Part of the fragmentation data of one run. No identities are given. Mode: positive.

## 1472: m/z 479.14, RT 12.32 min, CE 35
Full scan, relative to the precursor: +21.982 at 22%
       MZ Intensity
  461.079     1.000
  348.088     0.715
  317.048     0.647
  350.180     0.557
  392.254     0.452
  389.323     0.311
  342.080     0.304
  366.323     0.294
  376.218     0.216
  216.132     0.209

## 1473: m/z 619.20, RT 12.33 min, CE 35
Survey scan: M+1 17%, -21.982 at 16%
       MZ Intensity
  277.174     1.000
  365.161     0.752
  582.904     0.229
  521.097     0.146
  392.116     0.109
  487.362     0.101
  276.125     0.088
  575.919     0.075
  545.222     0.073
  347.665     0.073

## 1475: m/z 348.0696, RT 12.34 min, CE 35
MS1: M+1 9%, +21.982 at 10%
       MZ Intensity
  135.969     1.000
  119.000     0.044

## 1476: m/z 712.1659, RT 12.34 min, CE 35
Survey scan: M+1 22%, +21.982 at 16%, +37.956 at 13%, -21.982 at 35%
       MZ Intensity
  365.180     1.000
  370.177     0.560
  369.125     0.061

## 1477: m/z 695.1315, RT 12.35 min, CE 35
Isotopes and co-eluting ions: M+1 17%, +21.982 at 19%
       MZ Intensity
  348.072     1.000
  370.079     0.065

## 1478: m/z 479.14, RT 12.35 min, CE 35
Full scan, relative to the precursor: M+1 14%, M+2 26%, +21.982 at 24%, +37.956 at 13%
       MZ Intensity
  348.216     1.000
  460.837     0.494
  350.138     0.248
  170.037     0.121
  365.191     0.108
  367.285     0.092
  302.067     0.050
  316.341     0.034
  441.230     0.033
  259.062     0.026

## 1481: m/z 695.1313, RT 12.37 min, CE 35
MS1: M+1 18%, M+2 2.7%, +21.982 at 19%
       MZ Intensity
  348.162     1.000
  370.103     0.076

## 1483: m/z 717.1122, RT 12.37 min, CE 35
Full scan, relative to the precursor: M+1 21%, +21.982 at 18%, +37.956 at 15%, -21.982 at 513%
       MZ Intensity
  370.044     1.000
  250.208     0.022

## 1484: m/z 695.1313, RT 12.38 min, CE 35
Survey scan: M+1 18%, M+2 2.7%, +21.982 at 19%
       MZ Intensity
  348.084     1.000
  349.078     0.302
  527.311     0.060
  369.967     0.046
  371.167     0.026
  372.223     0.023

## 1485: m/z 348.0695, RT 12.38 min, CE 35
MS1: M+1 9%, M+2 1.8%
       MZ Intensity
  135.951     1.000
  137.012     0.513
  118.945     0.055

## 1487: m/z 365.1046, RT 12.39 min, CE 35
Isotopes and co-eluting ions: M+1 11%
       MZ Intensity
  202.979     1.000
  184.999     0.466
  347.204     0.297
  305.176     0.208

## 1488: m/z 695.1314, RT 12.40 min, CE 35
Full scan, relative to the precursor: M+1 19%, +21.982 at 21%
       MZ Intensity
  348.109     1.000
  349.242     0.246
  527.297     0.083
  354.179     0.036
  370.187     0.032

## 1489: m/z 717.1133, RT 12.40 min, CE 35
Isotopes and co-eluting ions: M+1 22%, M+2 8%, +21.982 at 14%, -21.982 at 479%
       MZ Intensity
  370.069     1.000
  392.035     0.024

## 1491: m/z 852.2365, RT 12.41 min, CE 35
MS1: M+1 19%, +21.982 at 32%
       MZ Intensity
  689.315     1.000
  791.411     0.676
  527.284     0.485
  690.392     0.407
  509.314     0.262
  671.425     0.241
  792.360     0.230
  833.344     0.188
  630.200     0.168
  528.207     0.147

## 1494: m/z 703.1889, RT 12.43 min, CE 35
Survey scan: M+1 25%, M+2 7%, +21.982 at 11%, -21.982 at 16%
       MZ Intensity
  361.192     1.000
  365.246     0.320
  364.318     0.058
  527.308     0.034
  572.297     0.032
  671.408     0.032
  685.470     0.030
  333.162     0.030
  532.045     0.028
  666.956     0.026

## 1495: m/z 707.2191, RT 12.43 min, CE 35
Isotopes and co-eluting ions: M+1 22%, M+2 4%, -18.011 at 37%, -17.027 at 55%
       MZ Intensity
  365.171     1.000
  383.042     0.137
  369.128     0.071
  578.397     0.025
  609.129     0.024
  280.143     0.022

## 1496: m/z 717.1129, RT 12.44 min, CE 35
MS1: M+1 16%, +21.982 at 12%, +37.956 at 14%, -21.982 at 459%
       MZ Intensity
  370.049     1.000
  368.935     0.023

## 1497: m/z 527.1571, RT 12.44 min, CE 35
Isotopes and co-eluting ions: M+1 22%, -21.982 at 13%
       MZ Intensity
  365.176     1.000
  347.133     0.531
  467.239     0.382
  509.275     0.199
  468.245     0.030
  305.128     0.027
  366.243     0.027
  348.197     0.026

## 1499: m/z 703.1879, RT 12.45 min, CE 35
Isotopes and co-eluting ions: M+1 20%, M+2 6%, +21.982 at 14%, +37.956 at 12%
       MZ Intensity
  361.131     1.000
  365.053     0.215
  528.295     0.078
  667.063     0.054
  392.085     0.041
  572.238     0.030
  527.255     0.028
  604.941     0.024
  685.130     0.021
  612.347     0.021

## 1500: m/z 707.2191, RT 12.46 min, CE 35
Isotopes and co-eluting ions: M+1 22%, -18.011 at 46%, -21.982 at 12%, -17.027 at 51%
       MZ Intensity
  365.132     1.000
  383.139     0.072
  369.035     0.065
  608.990     0.040
  671.096     0.022

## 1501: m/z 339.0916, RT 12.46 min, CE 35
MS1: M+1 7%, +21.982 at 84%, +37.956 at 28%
       MZ Intensity
  321.191     1.000
  322.118     0.692
  231.945     0.535
  250.826     0.388
  219.260     0.298
  279.314     0.203
  302.822     0.203
  227.208     0.185
  170.993     0.174
  186.191     0.168

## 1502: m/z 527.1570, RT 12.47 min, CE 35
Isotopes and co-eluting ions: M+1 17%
       MZ Intensity
  365.215     1.000
  347.114     0.457
  467.166     0.308
  509.183     0.168
  366.199     0.037
  305.111     0.026
  468.248     0.026

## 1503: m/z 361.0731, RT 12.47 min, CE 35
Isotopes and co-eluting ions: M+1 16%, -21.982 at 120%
       MZ Intensity
  199.026     1.000
  324.906     0.091
  184.993     0.043
  343.080     0.027

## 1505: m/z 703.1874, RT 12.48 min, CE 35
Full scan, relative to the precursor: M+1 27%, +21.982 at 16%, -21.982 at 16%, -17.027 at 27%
       MZ Intensity
  361.149     1.000
  365.257     0.336
  666.998     0.042
  528.974     0.030
  527.315     0.028
  392.032     0.027
  665.196     0.022
  605.127     0.020

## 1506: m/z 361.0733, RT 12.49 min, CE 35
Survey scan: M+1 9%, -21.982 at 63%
       MZ Intensity
  199.039     1.000
  185.037     0.048
  325.982     0.024

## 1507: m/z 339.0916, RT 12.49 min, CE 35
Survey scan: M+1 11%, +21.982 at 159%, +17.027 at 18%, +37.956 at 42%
       MZ Intensity
  321.118     1.000
  176.940     0.713
  210.041     0.271
  219.091     0.246
  223.822     0.195
  292.995     0.194
  127.126     0.147
  169.028     0.143
  234.892     0.130
  158.812     0.115

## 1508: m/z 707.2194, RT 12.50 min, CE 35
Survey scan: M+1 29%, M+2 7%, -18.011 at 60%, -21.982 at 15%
       MZ Intensity
  365.267     1.000
  369.061     0.112
  383.131     0.081
  670.909     0.030

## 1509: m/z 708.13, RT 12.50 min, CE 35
       MZ Intensity
  361.149     1.000
  365.155     0.753
  370.124     0.438
  383.096     0.044
  369.170     0.041
  366.114     0.031

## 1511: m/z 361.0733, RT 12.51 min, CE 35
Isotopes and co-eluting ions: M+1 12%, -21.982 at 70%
       MZ Intensity
  199.044     1.000
  185.048     0.032
  325.254     0.025

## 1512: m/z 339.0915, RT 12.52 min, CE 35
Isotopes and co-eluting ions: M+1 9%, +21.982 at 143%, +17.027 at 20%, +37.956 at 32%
       MZ Intensity
  176.890     1.000
  292.998     0.617
  322.165     0.461
  232.150     0.406
  220.955     0.370
  127.015     0.350
  230.134     0.325
  175.783     0.306
  196.046     0.232
  184.009     0.228

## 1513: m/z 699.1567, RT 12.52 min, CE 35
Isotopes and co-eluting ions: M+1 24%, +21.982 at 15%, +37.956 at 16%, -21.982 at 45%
       MZ Intensity
  361.127     1.000

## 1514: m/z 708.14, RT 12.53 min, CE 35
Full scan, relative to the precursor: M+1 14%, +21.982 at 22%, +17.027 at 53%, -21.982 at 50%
       MZ Intensity
  361.144     1.000
  365.165     0.942
  370.170     0.374
  369.204     0.073
  383.173     0.058
  366.200     0.057

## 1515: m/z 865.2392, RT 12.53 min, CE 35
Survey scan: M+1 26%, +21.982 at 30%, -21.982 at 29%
       MZ Intensity
  527.308     1.000
  767.250     0.563
  523.290     0.446
  747.262     0.344
  847.303     0.294
  519.264     0.249
  687.340     0.226
  518.199     0.194
  743.575     0.175
  733.948     0.166

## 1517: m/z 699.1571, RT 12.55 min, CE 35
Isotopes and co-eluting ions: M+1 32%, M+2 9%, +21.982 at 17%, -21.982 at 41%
       MZ Intensity
  361.091     1.000

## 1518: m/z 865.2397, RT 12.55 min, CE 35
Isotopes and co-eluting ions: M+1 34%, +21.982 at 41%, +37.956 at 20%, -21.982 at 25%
       MZ Intensity
  527.272     1.000
  767.116     0.293
  804.908     0.244
  518.446     0.243
  745.165     0.181
  523.047     0.175
  747.165     0.147
  828.844     0.145
  734.219     0.136
  718.092     0.117

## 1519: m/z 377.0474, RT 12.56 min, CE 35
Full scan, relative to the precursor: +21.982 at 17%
       MZ Intensity
  359.316     1.000
  214.967     0.979
  240.208     0.694
  245.880     0.525
  229.972     0.407
  358.370     0.351
  307.337     0.340
  201.243     0.302
  302.089     0.180
  367.794     0.168

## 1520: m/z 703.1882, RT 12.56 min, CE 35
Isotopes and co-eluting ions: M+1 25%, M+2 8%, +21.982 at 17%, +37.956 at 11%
       MZ Intensity
  361.057     1.000
  362.227     0.308
  365.172     0.283
  667.917     0.113
  606.185     0.087
  366.245     0.062
  541.701     0.037
  364.169     0.036
  523.968     0.036
  513.124     0.034

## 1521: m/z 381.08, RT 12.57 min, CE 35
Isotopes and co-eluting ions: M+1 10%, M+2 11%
       MZ Intensity
  218.994     1.000
  283.246     0.602
  200.965     0.521
  291.281     0.438
  363.175     0.343
  303.009     0.182
  362.191     0.167
  371.262     0.167
  313.354     0.156
  307.167     0.151

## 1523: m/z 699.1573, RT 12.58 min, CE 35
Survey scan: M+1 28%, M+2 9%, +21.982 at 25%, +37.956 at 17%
       MZ Intensity
  361.117     1.000
  524.282     0.020

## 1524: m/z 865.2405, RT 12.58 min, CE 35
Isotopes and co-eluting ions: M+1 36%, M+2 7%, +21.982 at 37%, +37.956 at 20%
       MZ Intensity
  527.294     1.000
  743.137     0.304
  766.995     0.295
  847.139     0.218
  764.160     0.212
  747.204     0.200
  558.299     0.190
  703.218     0.139
  745.129     0.138
  749.069     0.102

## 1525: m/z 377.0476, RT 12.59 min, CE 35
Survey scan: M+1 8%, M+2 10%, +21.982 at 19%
       MZ Intensity
  214.954     1.000
  203.109     0.960
  359.308     0.789
  367.882     0.490
  333.352     0.410
  196.060     0.310
  245.997     0.224
  191.889     0.203
  279.032     0.193
  230.073     0.175

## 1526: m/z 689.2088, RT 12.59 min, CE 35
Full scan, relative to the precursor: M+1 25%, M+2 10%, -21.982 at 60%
       MZ Intensity
  527.268     1.000
  509.223     0.616
  629.304     0.598
  365.173     0.275
  347.220     0.270
  671.374     0.119
  528.341     0.084
  630.255     0.080
  467.281     0.066
  569.231     0.035

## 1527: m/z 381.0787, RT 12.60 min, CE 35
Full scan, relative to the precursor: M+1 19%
       MZ Intensity
  283.058     1.000
  362.723     0.366
  342.704     0.215
  263.130     0.200
  339.997     0.183
  243.260     0.157
  200.963     0.149
  219.181     0.145
  292.357     0.137
  247.946     0.132

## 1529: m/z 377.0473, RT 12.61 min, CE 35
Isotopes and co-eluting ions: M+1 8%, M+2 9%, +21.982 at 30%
       MZ Intensity
  359.160     1.000
  214.838     0.781
  230.086     0.583
  240.137     0.535
  358.176     0.197
  367.961     0.179
  286.980     0.172
  315.000     0.140
  177.962     0.130
  307.017     0.123

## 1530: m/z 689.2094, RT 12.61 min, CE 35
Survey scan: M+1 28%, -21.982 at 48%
       MZ Intensity
  527.238     1.000
  509.298     0.675
  629.294     0.470
  365.268     0.291
  347.189     0.207
  671.301     0.089
  528.343     0.059
  569.214     0.057
  467.221     0.051
  510.364     0.035

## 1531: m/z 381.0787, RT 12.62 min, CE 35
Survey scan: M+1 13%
       MZ Intensity
  283.032     1.000
  363.076     0.448
  201.154     0.411
  218.939     0.273
  371.733     0.218
  291.165     0.214
  338.155     0.212
  253.219     0.208
  345.261     0.146
  284.904     0.140

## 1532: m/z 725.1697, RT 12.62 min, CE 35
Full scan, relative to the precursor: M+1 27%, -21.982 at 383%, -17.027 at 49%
       MZ Intensity
  383.124     1.000
  386.043     0.186
  323.161     0.059
  387.123     0.058
  365.237     0.033

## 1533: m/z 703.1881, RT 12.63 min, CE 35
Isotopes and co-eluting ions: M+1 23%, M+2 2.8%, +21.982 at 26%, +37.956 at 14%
       MZ Intensity
  362.137     1.000
  361.171     0.688
  365.757     0.541
  233.226     0.228
  667.941     0.189
  685.747     0.129
  605.567     0.081
  599.133     0.080
  525.224     0.079
  344.414     0.077

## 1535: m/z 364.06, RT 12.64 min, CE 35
       MZ Intensity
  151.953     1.000
  305.219     0.056
  347.085     0.045
  203.115     0.043
  200.995     0.036
  248.014     0.034
  134.924     0.028
  199.037     0.023

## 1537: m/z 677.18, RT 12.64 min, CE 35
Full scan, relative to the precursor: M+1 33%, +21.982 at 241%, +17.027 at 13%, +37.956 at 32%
       MZ Intensity
  338.906     1.000
  423.037     0.239
  545.798     0.236
  338.253     0.185
  659.175     0.171
  578.988     0.125
  386.188     0.122
  335.188     0.116
  497.222     0.114
  543.457     0.098

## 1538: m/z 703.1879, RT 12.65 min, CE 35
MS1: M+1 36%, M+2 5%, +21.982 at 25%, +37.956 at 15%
       MZ Intensity
  361.107     1.000
  362.147     0.801
  366.131     0.403
  667.985     0.366
  606.055     0.167
  365.060     0.147
  626.708     0.128
  686.307     0.104
  588.121     0.085
  528.499     0.076

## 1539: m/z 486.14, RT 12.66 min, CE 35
       MZ Intensity
  366.159     1.000
  148.037     0.875
  361.181     0.553
  365.116     0.136
  468.268     0.078
  339.144     0.067
  388.267     0.050
  288.074     0.038
  372.041     0.037
  312.276     0.035

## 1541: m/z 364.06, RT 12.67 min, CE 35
       MZ Intensity
  151.913     1.000
  135.010     0.034
  202.956     0.033
  347.305     0.026
  200.976     0.020

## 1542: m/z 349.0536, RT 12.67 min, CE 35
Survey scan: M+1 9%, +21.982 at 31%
       MZ Intensity
  136.987     1.000
  135.928     0.505
  233.062     0.257
  118.906     0.110
  330.263     0.045
  210.135     0.031
  119.967     0.030
  305.187     0.028
  331.328     0.027
  109.854     0.025

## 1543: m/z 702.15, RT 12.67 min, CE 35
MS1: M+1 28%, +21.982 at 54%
       MZ Intensity
  364.059     1.000
  362.983     0.184
  527.158     0.155
  665.068     0.146
  361.292     0.115
  362.130     0.105
  604.264     0.088
  426.152     0.077
  611.806     0.067
  601.129     0.066

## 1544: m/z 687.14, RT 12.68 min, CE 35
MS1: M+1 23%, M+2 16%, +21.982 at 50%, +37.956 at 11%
       MZ Intensity
  349.051     1.000
  361.189     0.104
  345.138     0.062
  586.195     0.054
  528.312     0.053
  467.173     0.052
  672.600     0.048
  357.309     0.047
  629.216     0.045
  383.214     0.034

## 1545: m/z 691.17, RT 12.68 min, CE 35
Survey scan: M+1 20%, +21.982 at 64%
       MZ Intensity
  528.290     1.000
  630.280     0.677
  510.267     0.618
  349.179     0.537
  529.263     0.364
  527.265     0.355
  511.160     0.285
  348.347     0.253
  509.468     0.236
  347.241     0.235

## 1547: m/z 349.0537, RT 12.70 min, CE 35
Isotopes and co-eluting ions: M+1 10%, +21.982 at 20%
       MZ Intensity
  137.023     1.000
  233.056     0.250
  118.996     0.116

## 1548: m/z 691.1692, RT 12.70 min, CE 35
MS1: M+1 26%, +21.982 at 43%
       MZ Intensity
  349.124     1.000
  510.360     0.672
  630.333     0.605
  528.248     0.588
  509.277     0.295
  529.325     0.287
  527.228     0.285
  347.178     0.208
  511.337     0.190
  348.337     0.184

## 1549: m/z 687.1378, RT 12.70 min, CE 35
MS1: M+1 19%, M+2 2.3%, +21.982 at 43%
       MZ Intensity
  349.066     1.000
  338.281     0.047
  669.372     0.028
  668.499     0.026
  411.137     0.021

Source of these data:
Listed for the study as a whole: food metagenome, blank sample
Instrument: LTQ-FT (Thermo Fisher Scientific)
Sample: food: Pork sausage Vienna; organism: food metagenome
Dataset: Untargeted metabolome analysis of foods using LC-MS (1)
